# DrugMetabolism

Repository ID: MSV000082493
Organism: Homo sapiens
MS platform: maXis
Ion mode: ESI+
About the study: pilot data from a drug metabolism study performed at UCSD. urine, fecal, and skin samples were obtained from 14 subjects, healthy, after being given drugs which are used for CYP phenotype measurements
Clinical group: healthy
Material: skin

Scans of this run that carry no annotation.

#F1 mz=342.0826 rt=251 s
105.030[88], 149.057[92], 150.061[8], 163.073[9], 212.984[7], 220.989[9], 238.998[12], 265.017[11], 281.026[7], 283.027[100], 284.029[16], 285.027[10], 340.119[12], 342.084[11]

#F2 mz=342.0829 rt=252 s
105.030[84], 106.034[13], 149.058[100], 150.063[13], 163.071[10], 212.984[10], 239.003[9], 265.017[15], 281.028[5], 283.026[86], 284.032[15], 285.031[5], 340.117[5], 342.085[14]

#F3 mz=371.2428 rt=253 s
97.096[8], 125.093[8], 127.109[19], 149.059[30], 189.114[27], 227.140[6], 245.070[6], 268.265[6], 308.998[6], 315.130[8], 369.195[8], 369.259[6], 369.291[6], 371.243[100]

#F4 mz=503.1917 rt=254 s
99.041[4], 105.027[3], 149.057[100], 150.061[7], 163.077[4], 193.085[27], 194.090[3], 293.104[13], 320.297[5], 337.130[19], 343.091[3], 391.200[2], 500.977[4], 501.314[4]

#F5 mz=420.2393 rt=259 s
105.030[20], 141.087[7], 147.111[8], 177.161[10], 230.116[18], 248.130[42], 249.132[18], 256.191[14], 298.191[7], 320.296[16], 365.138[7], 405.306[10], 418.266[11], 420.239[100]

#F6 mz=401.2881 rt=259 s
115.964[1], 151.086[1], 163.072[2], 206.115[1], 242.135[1], 263.129[1], 283.186[1], 289.081[1], 296.063[1], 345.140[2], 399.065[1], 399.260[1], 399.325[1], 401.288[100]

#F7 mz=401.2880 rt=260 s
163.075[1], 345.148[2], 399.184[1], 399.307[1], 401.288[100]

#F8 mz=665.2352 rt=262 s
89.053[4], 90.057[1], 133.085[3], 144.073[1], 145.088[2], 337.106[76], 338.108[15], 339.114[4], 351.121[100], 352.124[21], 353.126[4], 661.743[3], 662.405[4], 663.429[13]

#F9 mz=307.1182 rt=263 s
93.052[10], 105.066[9], 153.092[21], 161.077[8], 165.091[50], 171.100[29], 176.144[11], 177.141[11], 179.123[9], 193.122[24], 228.068[10], 245.190[10], 263.183[9], 291.197[100]

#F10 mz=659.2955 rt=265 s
89.056[4], 103.068[3], 117.084[4], 147.094[3], 177.117[3], 227.201[3], 289.117[4], 337.104[23], 338.108[3], 345.180[100], 346.185[18], 347.219[3], 365.139[3], 657.372[4]

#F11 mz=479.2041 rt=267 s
127.107[2], 133.084[3], 135.081[3], 148.120[2], 169.085[2], 199.129[2], 259.216[2], 280.238[2], 288.252[2], 390.270[2], 461.301[2], 477.271[4], 477.305[3], 479.205[100]

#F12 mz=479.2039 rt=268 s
133.083[7], 149.062[6], 183.102[5], 209.117[7], 221.145[5], 233.072[5], 362.129[8], 383.174[4], 460.323[4], 476.290[5], 476.307[6], 477.281[7], 477.327[6], 479.206[100]

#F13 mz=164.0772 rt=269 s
91.050[3], 105.030[100], 106.034[11], 164.076[28]

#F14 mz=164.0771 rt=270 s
105.001[2], 105.030[100], 105.072[2], 105.105[1], 106.004[1], 106.032[14], 106.117[1], 164.076[39]

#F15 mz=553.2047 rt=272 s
89.056[4], 121.060[3], 133.082[6], 149.056[13], 155.095[3], 166.088[4], 177.116[4], 193.084[4], 333.092[6], 341.103[2], 431.167[3], 551.321[11], 551.658[4], 553.204[100]

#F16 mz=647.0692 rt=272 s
87.040[22], 89.055[74], 124.078[21], 133.083[100], 146.092[27], 155.098[28], 166.089[25], 177.111[88], 188.102[18], 199.124[32], 210.118[20], 221.139[33], 247.207[19], 291.232[26]

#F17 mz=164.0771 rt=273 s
105.030[100], 106.034[12], 164.077[33]

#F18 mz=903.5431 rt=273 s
87.039[1], 89.056[2], 133.084[6], 175.095[1], 177.111[3], 221.138[2], 247.206[2], 291.232[3], 870.530[1], 871.039[1], 900.532[3], 901.060[13], 901.561[14], 903.539[100]

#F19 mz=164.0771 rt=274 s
91.050[1], 105.030[100], 106.033[10], 164.077[40]

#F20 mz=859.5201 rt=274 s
89.055[3], 133.083[7], 146.092[1], 177.111[5], 221.138[3], 247.205[2], 265.165[2], 291.232[3], 335.258[1], 826.504[2], 856.502[4], 857.033[14], 857.534[13], 859.513[100]

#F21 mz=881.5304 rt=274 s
89.056[2], 133.083[5], 175.097[1], 177.111[4], 199.123[2], 221.138[1], 247.206[2], 291.230[3], 848.523[2], 849.031[2], 878.518[4], 879.049[14], 879.548[14], 881.526[100]

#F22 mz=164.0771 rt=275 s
105.030[100], 106.033[12], 164.077[40]

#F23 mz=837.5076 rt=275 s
89.056[4], 133.083[8], 177.110[9], 221.139[4], 243.151[2], 247.207[2], 265.162[2], 291.231[5], 804.496[3], 805.002[3], 834.491[5], 835.017[15], 835.518[15], 837.499[100]

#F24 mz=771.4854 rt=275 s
87.040[19], 89.055[41], 133.083[100], 175.095[19], 177.110[71], 199.124[29], 221.139[54], 243.152[33], 247.205[30], 265.163[27], 291.232[45], 768.448[26], 768.977[61], 769.477[45]

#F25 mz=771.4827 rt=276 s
89.056[41], 124.078[19], 133.083[100], 155.097[25], 177.111[77], 221.138[47], 243.152[22], 247.205[26], 265.164[28], 291.232[42], 768.452[40], 768.979[68], 769.479[57], 769.980[27]

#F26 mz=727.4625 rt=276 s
87.040[17], 89.056[48], 133.083[100], 155.098[22], 177.111[79], 199.125[26], 221.138[50], 243.151[26], 247.206[27], 265.164[28], 291.232[39], 724.426[22], 724.941[34], 725.454[22]

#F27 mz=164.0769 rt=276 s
91.051[1], 105.030[100], 106.034[10], 164.078[37]

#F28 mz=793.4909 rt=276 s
87.040[22], 89.056[56], 133.084[97], 177.111[80], 199.124[25], 221.138[45], 243.151[29], 247.205[26], 265.166[25], 291.232[60], 760.972[22], 790.467[59], 790.989[99], 791.489[100]

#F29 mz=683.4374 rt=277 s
89.056[56], 124.078[19], 133.083[100], 155.097[27], 165.090[20], 177.112[82], 199.124[38], 221.138[50], 243.152[29], 247.205[29], 265.164[25], 291.232[44], 680.399[18], 680.919[25]

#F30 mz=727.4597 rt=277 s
87.040[18], 89.056[49], 133.084[100], 155.098[25], 177.111[83], 199.124[35], 221.137[49], 243.151[34], 247.205[24], 265.167[23], 291.233[47], 724.425[42], 724.950[54], 725.456[47]

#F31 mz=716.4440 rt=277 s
89.056[60], 133.084[100], 166.089[46], 177.111[57], 188.101[40], 221.139[26], 232.129[38], 247.207[27], 254.144[40], 276.155[34], 291.232[47], 311.202[25], 333.217[28], 716.444[65]

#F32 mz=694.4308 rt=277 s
89.056[66], 133.083[100], 166.088[49], 177.111[66], 188.103[45], 210.117[36], 232.130[40], 247.206[34], 254.142[44], 276.156[40], 291.233[58], 333.217[37], 451.228[33], 694.430[67]

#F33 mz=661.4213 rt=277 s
89.056[55], 133.084[100], 155.098[30], 165.089[19], 177.111[99], 199.125[39], 221.138[64], 243.151[45], 247.206[24], 265.165[34], 291.233[41], 658.387[23], 658.912[45], 659.419[31]

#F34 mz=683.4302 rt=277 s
89.056[46], 133.083[100], 155.098[25], 177.111[77], 199.124[35], 221.139[50], 243.151[30], 247.206[25], 265.164[22], 291.232[43], 680.398[33], 680.929[45], 681.429[42], 681.929[19]

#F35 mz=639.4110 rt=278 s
89.056[51], 124.078[21], 133.084[100], 155.097[26], 165.089[23], 177.111[76], 199.124[34], 221.138[51], 243.151[26], 247.205[27], 291.232[39], 636.375[26], 636.899[24], 637.404[20]

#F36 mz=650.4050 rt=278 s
89.056[72], 133.084[100], 144.075[47], 166.090[48], 177.111[56], 188.103[45], 210.116[40], 232.130[39], 247.207[30], 254.144[33], 291.232[46], 311.203[35], 451.230[40], 650.404[49]

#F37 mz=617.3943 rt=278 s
89.056[58], 133.084[100], 155.097[42], 165.089[25], 177.111[83], 199.125[48], 221.138[58], 243.151[37], 247.206[23], 265.165[23], 291.231[43], 614.359[26], 614.887[40], 615.392[29]

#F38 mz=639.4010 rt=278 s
89.055[58], 133.083[100], 155.098[31], 165.090[25], 177.112[87], 199.124[34], 221.137[56], 243.151[34], 247.205[28], 265.165[24], 291.232[43], 636.372[42], 636.902[49], 637.404[41]

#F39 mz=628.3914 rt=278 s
89.056[83], 133.084[100], 144.075[53], 166.089[63], 177.111[65], 188.103[46], 210.117[49], 232.130[50], 247.206[42], 291.233[52], 311.202[37], 407.207[40], 451.229[40], 495.254[37]

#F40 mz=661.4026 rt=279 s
89.056[5], 133.084[12], 165.089[3], 177.111[9], 199.124[3], 221.138[6], 243.151[2], 247.207[3], 265.163[2], 291.233[6], 658.388[5], 658.913[7], 659.417[6], 661.396[100]

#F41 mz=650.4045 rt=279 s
89.056[70], 133.083[100], 144.074[38], 166.089[53], 177.113[38], 188.102[49], 210.116[44], 232.130[65], 247.207[30], 254.144[42], 276.156[36], 291.233[57], 495.256[32], 650.410[42]

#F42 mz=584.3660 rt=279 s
85.097[34], 89.055[75], 133.084[100], 144.075[50], 166.089[57], 177.112[53], 188.103[69], 210.116[42], 232.130[55], 247.206[40], 254.143[46], 291.232[55], 311.202[41], 584.365[41]

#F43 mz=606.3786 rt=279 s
89.056[84], 133.083[100], 144.075[36], 166.089[61], 177.111[55], 188.102[45], 210.117[45], 232.129[36], 254.142[51], 291.232[51], 311.204[31], 451.232[33], 603.342[37], 606.378[34]

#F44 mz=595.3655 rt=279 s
89.056[60], 121.062[22], 133.083[100], 155.098[30], 165.090[27], 177.111[74], 199.124[30], 221.138[46], 243.151[26], 247.205[26], 291.231[38], 592.348[37], 592.866[33], 593.376[31]

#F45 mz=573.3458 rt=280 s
85.097[2], 89.056[7], 133.083[10], 155.097[3], 165.090[3], 177.110[9], 199.124[4], 221.138[5], 243.152[3], 291.231[5], 570.335[4], 570.861[4], 571.364[4], 573.343[100]

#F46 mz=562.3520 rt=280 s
85.096[35], 89.056[91], 133.084[100], 144.074[32], 166.090[77], 177.109[53], 188.103[58], 210.117[50], 232.129[43], 247.204[44], 291.231[55], 311.203[30], 451.231[35], 559.319[31]

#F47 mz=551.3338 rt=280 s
89.056[8], 121.062[3], 133.083[13], 155.097[4], 165.089[3], 177.111[9], 199.125[4], 209.116[2], 221.139[5], 247.206[4], 291.231[3], 548.321[5], 548.822[4], 551.330[100]

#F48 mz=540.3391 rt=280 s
85.097[51], 89.056[97], 133.084[100], 165.090[32], 166.089[44], 177.111[39], 188.102[35], 210.116[36], 221.138[31], 232.131[35], 247.207[32], 291.230[42], 451.232[36], 495.255[31]

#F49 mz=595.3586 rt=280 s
89.056[7], 121.063[2], 133.084[11], 155.097[3], 177.111[7], 199.124[3], 221.138[5], 227.201[3], 243.152[3], 291.232[4], 592.351[3], 592.872[5], 593.370[4], 595.356[100]

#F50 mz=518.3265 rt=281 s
85.097[51], 89.056[100], 121.064[47], 133.084[87], 144.075[43], 147.079[37], 166.089[51], 177.111[39], 188.103[55], 247.206[52], 254.143[38], 291.235[44], 407.204[40], 451.233[42]

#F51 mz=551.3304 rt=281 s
85.097[2], 89.055[6], 121.062[2], 133.084[9], 155.098[3], 165.090[2], 177.110[6], 221.138[2], 291.231[2], 473.343[4], 548.321[3], 548.823[2], 549.345[2], 551.330[100]

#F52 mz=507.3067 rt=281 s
89.056[6], 121.062[4], 124.079[2], 133.082[8], 155.098[3], 177.111[6], 199.126[2], 247.204[2], 291.231[2], 429.321[6], 504.296[4], 504.797[3], 505.307[3], 507.304[100]

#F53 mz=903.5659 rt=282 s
817.456[1], 899.609[3], 900.076[1], 900.561[1], 900.620[1], 901.554[1], 903.565[100]

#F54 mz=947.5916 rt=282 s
861.478[1], 943.644[2], 944.641[1], 945.518[1], 945.637[1], 947.590[100]

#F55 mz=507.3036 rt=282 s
85.096[2], 89.056[5], 121.063[3], 133.083[10], 155.096[2], 165.090[4], 177.111[7], 227.199[3], 291.232[3], 429.319[4], 504.299[3], 504.796[4], 505.313[2], 507.304[100]

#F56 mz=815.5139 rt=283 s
89.056[1], 133.085[1], 221.137[1], 729.405[1], 811.514[1], 811.559[1], 812.019[1], 812.556[1], 815.512[100]

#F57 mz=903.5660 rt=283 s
133.083[1], 177.113[1], 899.618[2], 900.582[1], 901.513[1], 901.550[1], 903.564[100]

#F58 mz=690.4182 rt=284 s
89.055[4], 133.083[6], 177.110[5], 210.118[2], 221.140[3], 243.154[2], 261.225[2], 265.163[3], 305.246[2], 379.151[3], 687.441[2], 687.938[9], 688.432[11], 690.418[100]

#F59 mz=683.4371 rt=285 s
89.056[1], 133.083[1], 177.111[1], 365.135[1], 366.138[1], 597.325[1], 605.419[2], 680.451[1], 681.430[1], 683.433[100]

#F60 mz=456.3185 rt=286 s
81.027[34], 117.088[75], 133.083[20], 157.100[71], 175.132[60], 186.123[80], 215.140[20], 233.175[39], 331.211[24], 389.249[43], 447.289[50], 453.293[69], 453.796[100], 454.290[41]

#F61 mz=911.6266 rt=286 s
907.672[1], 911.627[100]

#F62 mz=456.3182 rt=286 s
81.027[31], 117.089[73], 157.102[77], 175.132[52], 186.122[78], 215.143[23], 244.168[20], 313.196[21], 331.211[37], 389.249[50], 447.290[34], 453.293[54], 453.797[100], 454.293[31]

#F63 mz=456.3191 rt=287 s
81.027[19], 89.056[27], 117.089[31], 133.085[23], 157.103[21], 175.132[22], 177.112[23], 186.124[37], 233.175[18], 313.200[14], 389.250[14], 453.294[58], 453.796[100], 454.296[30]

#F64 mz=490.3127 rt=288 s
89.055[10], 133.084[8], 144.075[2], 155.098[2], 166.089[2], 177.110[6], 188.104[2], 199.124[2], 221.136[3], 487.360[33], 487.811[2], 488.307[3], 488.364[12], 490.312[100]

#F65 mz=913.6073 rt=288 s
909.653[3], 910.656[1], 911.627[62], 913.607[100]

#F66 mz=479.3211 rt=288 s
89.055[85], 133.083[81], 144.076[51], 155.097[26], 166.088[60], 177.111[50], 232.128[25], 289.160[31], 333.188[33], 377.213[22], 476.309[100], 476.814[29], 477.283[76], 479.321[22]

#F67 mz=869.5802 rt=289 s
865.629[2], 866.631[2], 869.580[100]

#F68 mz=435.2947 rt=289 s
89.056[100], 133.085[56], 144.075[39], 166.090[37], 177.111[25], 188.101[53], 210.115[25], 333.187[23], 351.198[21], 351.701[19], 355.283[37], 377.213[26], 433.262[19], 435.298[19]

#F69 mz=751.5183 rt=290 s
747.565[1], 749.499[2], 751.517[100]

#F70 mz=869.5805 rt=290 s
89.052[1], 133.082[1], 134.087[1], 175.128[1], 177.109[1], 221.140[1], 424.787[1], 529.386[1], 865.486[1], 865.630[3], 866.625[1], 867.546[1], 867.621[1], 869.581[100]

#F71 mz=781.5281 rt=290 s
777.565[1], 781.527[100]

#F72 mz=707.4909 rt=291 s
705.477[1], 707.491[100]

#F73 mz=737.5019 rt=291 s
734.552[1], 737.502[100]

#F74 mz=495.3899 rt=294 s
85.097[13], 89.056[81], 113.129[10], 117.088[9], 133.084[100], 134.087[8], 169.194[18], 177.111[47], 213.219[11], 221.138[13], 257.248[19], 301.274[16], 327.201[28], 495.389[71]

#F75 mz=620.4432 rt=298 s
540.010[2], 620.443[100]

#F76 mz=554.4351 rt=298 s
85.097[15], 89.056[72], 113.129[10], 127.146[9], 133.084[100], 134.087[9], 177.111[53], 183.210[22], 221.137[19], 227.237[9], 271.263[17], 315.290[17], 371.228[47], 554.436[33]

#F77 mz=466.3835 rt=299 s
85.097[17], 89.056[75], 99.113[8], 113.128[9], 127.146[9], 133.083[100], 177.111[50], 183.210[20], 239.148[8], 271.264[10], 283.175[67], 284.180[14], 315.291[8], 466.384[25]

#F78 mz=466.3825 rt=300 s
85.097[16], 89.056[79], 99.114[10], 113.129[10], 127.146[10], 133.083[100], 177.111[48], 183.211[20], 195.122[11], 239.146[9], 271.265[9], 283.176[76], 284.178[14], 466.382[26]

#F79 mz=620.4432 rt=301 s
619.439[100], 620.443[35]

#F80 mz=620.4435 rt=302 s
540.007[2], 620.443[100]

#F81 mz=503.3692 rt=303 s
87.040[16], 99.076[12], 108.082[98], 115.072[17], 117.088[38], 137.105[60], 157.120[9], 166.126[33], 175.131[47], 195.147[13], 204.153[21], 233.174[24], 367.272[8], 501.374[100]

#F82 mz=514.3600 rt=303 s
81.027[47], 117.089[57], 157.101[60], 175.132[42], 186.124[100], 215.145[41], 233.173[28], 244.166[27], 313.197[12], 331.207[15], 389.255[41], 447.292[31], 448.302[12], 505.337[29]

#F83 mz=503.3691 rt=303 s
87.040[18], 99.076[20], 108.083[100], 115.073[18], 117.088[48], 137.105[72], 157.120[14], 166.126[28], 175.132[42], 195.147[10], 204.155[24], 233.176[34], 425.312[7], 501.376[99]

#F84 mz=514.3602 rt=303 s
81.027[31], 99.077[19], 117.088[74], 157.101[67], 175.132[30], 186.123[100], 215.145[58], 233.173[22], 244.167[35], 273.185[17], 331.210[30], 389.250[43], 447.293[59], 505.334[32]

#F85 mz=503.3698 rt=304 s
87.039[12], 99.077[16], 108.082[67], 115.073[11], 117.087[33], 137.105[49], 157.121[8], 166.127[23], 175.132[34], 195.146[8], 204.154[20], 233.176[17], 367.269[8], 501.377[100]

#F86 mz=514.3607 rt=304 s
81.027[23], 117.088[51], 157.101[54], 175.131[37], 186.123[100], 215.143[22], 233.175[16], 244.167[17], 273.187[13], 331.210[16], 371.239[15], 389.253[42], 447.290[33], 505.336[23]

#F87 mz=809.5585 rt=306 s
117.086[1], 159.100[1], 163.069[1], 184.072[1], 355.275[1], 805.538[2], 805.594[1], 805.989[2], 806.470[1], 806.537[2], 806.614[1], 807.466[1], 807.542[2], 809.560[100]

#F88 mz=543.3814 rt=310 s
81.027[28], 117.088[69], 157.103[32], 175.130[31], 186.122[100], 215.144[43], 233.175[35], 244.167[36], 273.189[15], 313.197[18], 331.210[23], 389.251[41], 447.293[29], 505.331[37]

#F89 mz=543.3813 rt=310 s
81.027[26], 99.077[12], 117.088[55], 157.101[49], 175.131[38], 186.123[100], 215.144[44], 233.174[23], 244.166[21], 273.186[14], 331.211[19], 389.253[43], 447.294[34], 505.337[37]

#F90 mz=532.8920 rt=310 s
87.040[25], 99.077[17], 108.083[100], 115.073[25], 117.088[53], 137.104[68], 157.122[16], 166.127[47], 175.132[65], 195.150[14], 204.154[28], 233.175[29], 530.372[22], 531.388[95]

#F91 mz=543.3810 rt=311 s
81.027[29], 117.088[54], 157.101[49], 175.131[31], 186.123[100], 215.144[55], 233.173[19], 244.166[29], 273.186[21], 331.211[17], 389.252[31], 447.292[33], 505.336[23], 543.381[11]
